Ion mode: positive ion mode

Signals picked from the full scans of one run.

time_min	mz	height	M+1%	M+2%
1.64	664.527	9.9e4	-	-
1.64	512.416	9.8e4	-	-
1.64	570.457	8.9e4	-	-
1.64	690.508	8.0e4	-	-
1.64	79.952	6.2e4	-	-
1.67	485.358	2.1e5	-	-
1.67	466.175	1.9e5	-	-
1.67	78.285	1.5e5	-	-
1.67	432.238	1.4e5	-	-
1.67	88.624	9.0e4	-	-
1.69	329.005	1.6e5	-	-
1.72	381.334	1.2e5	-	-
1.72	123.092	9.5e4	-	-
1.72	164.143	8.3e4	-	-
1.72	531.292	8.1e4	-	-
1.74	257.519	1.5e5	-	-
1.74	477.380	1.3e5	-	-
1.74	438.379	1.2e5	-	-
1.74	312.326	1.2e5	-	-
1.74	101.060	1.1e5	-	-
1.74	608.389	9.5e4	-	-
1.74	717.590	8.2e4	-	-
1.74	265.196	7.7e4	-	-
1.74	482.324	7.1e4	-	-
1.74	170.118	5.5e4	-	-
1.77	522.356	3.8e5	33	-
1.77	497.343	1.8e5	-	-
1.77	90.177	1.8e5	-	-
1.77	87.734	1.6e5	-	-
1.77	87.063	1.3e5	-	-
1.77	679.509	1.2e5	-	-
1.77	358.367	1.2e5	-	-
1.77	783.603	1.1e5	-	-
1.77	78.503	1.1e5	-	-
1.77	678.472	1.0e5	-	-
1.77	572.334	9.5e4	-	-
1.77	550.351	9.1e4	-	-
1.77	568.339	7.9e4	-	-
1.77	255.159	7.9e4	-	-
1.77	193.159	6.6e4	-	-
1.79	544.340	1.5e5	-	-
1.79	85.394	9.8e4	-	-
1.79	209.153	8.0e4	-	-
1.79	972.733	7.9e4	-	-
1.79	123.080	7.6e4	-	-
1.79	452.394	7.3e4	-	-
1.79	300.700	6.6e4	-	-
1.79	570.355	6.1e4	-	-
1.79	806.607	5.9e4	-	-
1.82	239.128	8.8e4	-	-
1.82	295.211	7.2e4	-	-
1.82	480.345	5.9e4	-	-
1.84	125.090	6.0e4	-	-
1.84	183.102	5.2e4	-	-
1.87	814.685	2.6e5	-	-
1.87	648.628	1.0e5	-	-
1.87	82.955	1.0e5	-	-
1.87	123.055	6.8e4	-	-
1.87	157.170	6.0e4	-	-
1.87	889.576	5.9e4	-	-
1.87	728.557	5.6e4	-	-
1.89	163.075	1.6e5	-	-
1.89	415.211	1.2e5	-	-
1.89	91.054	7.9e4	-	-
1.89	510.355	6.6e4	-	-
1.89	868.678	5.7e4	-	-
1.89	556.442	5.2e4	-	-
1.92	749.584	6.3e4	-	-
1.92	175.123	5.9e4	-	-
1.94	87.623	2.8e5	-	-
1.94	460.203	1.1e5	-	-
1.94	564.359	7.9e4	-	-
1.94	802.665	6.7e4	-	-
1.94	904.399	6.5e4	-	-
1.94	79.841	6.4e4	-	-
1.94	277.199	5.0e4	-	-
1.97	432.280	1.4e5	-	-
1.97	520.334	9.6e4	-	-
1.97	123.100	6.8e4	-	-
1.97	526.378	6.6e4	-	-
1.97	149.060	5.1e4	-	-
1.99	387.193	1.0e5	-	-
1.99	892.677	6.0e4	-	-
1.99	269.099	5.7e4	-	-
1.99	254.211	5.4e4	-	-
2.02	815.694	1.5e5	-	-
2.02	229.199	1.4e5	-	-
2.02	214.180	1.2e5	-	-
2.02	286.249	6.0e4	-	-
2.04	280.136	1.9e5	-	-
2.04	225.196	1.3e5	-	-
2.04	211.169	9.9e4	-	-
2.07	531.292	5.3e4	-	-
2.10	217.107	1.3e5	-	-
2.10	192.138	1.1e5	-	-
2.10	313.176	7.4e4	-	-
2.12	251.185	3.1e5	-	-
2.12	393.159	2.9e5	-	-
2.12	296.131	2.5e5	-	-
2.12	272.222	9.0e4	-	-
2.12	583.226	8.6e4	-	-
2.12	155.107	7.8e4	-	-
2.12	258.279	7.3e4	-	-
2.12	288.253	6.6e4	-	-
2.12	424.363	6.5e4	-	-
2.12	255.159	6.5e4	-	-
2.12	312.114	6.1e4	-	-
2.12	269.186	5.2e4	-	-
2.12	272.150	4.7e4	-	-
2.15	352.132	1.8e5	-	-
2.15	230.248	1.8e5	-	-
2.15	238.092	1.6e5	-	-
2.15	476.306	1.4e5	-	-
2.15	216.196	1.1e5	-	-
2.15	224.128	6.7e4	-	-
2.15	169.086	5.9e4	-	-
2.15	231.143	5.7e4	-	-
2.15	285.094	5.5e4	-	-
2.15	373.061	5.1e4	-	-
2.17	343.295	2.2e5	-	-
2.17	357.087	1.7e5	-	-
2.17	237.169	1.2e5	-	-
2.17	230.211	1.2e5	-	-
2.17	183.102	6.1e4	-	-
2.17	220.133	5.7e4	-	-
2.17	266.172	4.7e4	-	-
2.20	163.133	1.2e5	-	-
2.20	198.185	1.1e5	-	-
2.20	309.126	8.3e4	-	-
2.20	272.258	6.2e4	-	-
2.20	301.285	5.8e4	-	-
2.20	193.134	5.7e4	-	-
2.20	128.071	4.0e4	-	-
2.22	243.206	8.4e4	-	-
2.22	300.289	7.2e4	-	-
2.22	180.175	5.7e4	-	-
2.22	240.143	5.1e4	-	-
2.22	246.243	4.6e4	-	-
2.25	388.253	1.6e5	-	-
2.25	193.143	1.6e5	-	-
2.25	230.175	1.1e5	-	-
2.25	484.147	8.9e4	-	-
2.25	148.061	8.5e4	-	-
2.25	219.050	6.6e4	-	-
2.25	247.088	6.2e4	-	-
2.25	174.113	5.9e4	-	-
2.25	344.299	4.7e4	-	-
2.25	758.597	4.6e4	-	-
2.25	278.159	3.5e4	-	-
2.27	344.227	1.7e5	-	-
2.27	221.170	1.7e5	-	-
2.27	302.243	1.3e5	-	-
2.27	283.175	8.4e4	-	-
2.27	517.168	6.9e4	-	-
2.27	458.150	6.8e4	-	-
2.27	156.138	6.3e4	-	-
2.27	223.154	4.2e4	-	-
2.30	218.066	2.3e5	-	-
2.30	251.175	2.0e5	-	-
2.30	212.164	1.9e5	-	-
2.30	302.196	1.6e5	-	-
2.30	180.102	1.1e5	-	-
2.30	207.018	5.8e4	-	-
2.30	499.145	5.2e4	-	-
2.30	165.031	4.8e4	-	-
2.30	158.118	4.6e4	-	-
2.32	310.248	3.0e5	18	-
2.32	465.152	2.6e5	-	-
2.32	500.142	2.0e5	-	-
2.32	539.200	1.7e5	-	-
2.32	461.049	1.1e5	-	-
2.32	510.162	1.0e5	-	-
2.32	400.243	9.5e4	-	-
2.32	457.303	5.5e4	-	-
2.32	277.199	4.5e4	-	-
2.32	171.186	3.9e4	-	-
2.32	161.107	3.6e4	-	-
2.35	457.147	3.6e5	-	-
2.35	196.097	8.9e4	-	-
2.35	450.066	6.1e4	-	-
2.35	221.671	3.9e4	-	-
2.38	428.084	2.1e5	-	-
2.38	183.076	9.7e4	-	-
2.38	526.158	7.2e4	-	-
2.40	192.160	3.0e5	-	-
2.40	451.063	2.0e5	-	-
2.40	444.079	1.5e5	-	-
2.40	197.045	9.9e4	-	-
2.40	456.151	9.6e4	-	-
2.40	183.149	6.7e4	-	-
2.40	483.032	6.2e4	-	-
2.40	143.034	5.6e4	-	-
2.40	505.098	5.6e4	-	-
2.40	466.061	4.3e4	-	-
2.40	144.066	4.1e4	-	-
2.43	244.081	2.4e5	-	-
2.43	256.175	1.6e5	-	-
2.43	467.058	1.6e5	-	-
2.43	185.056	1.3e5	-	-
2.43	215.055	1.0e5	-	-
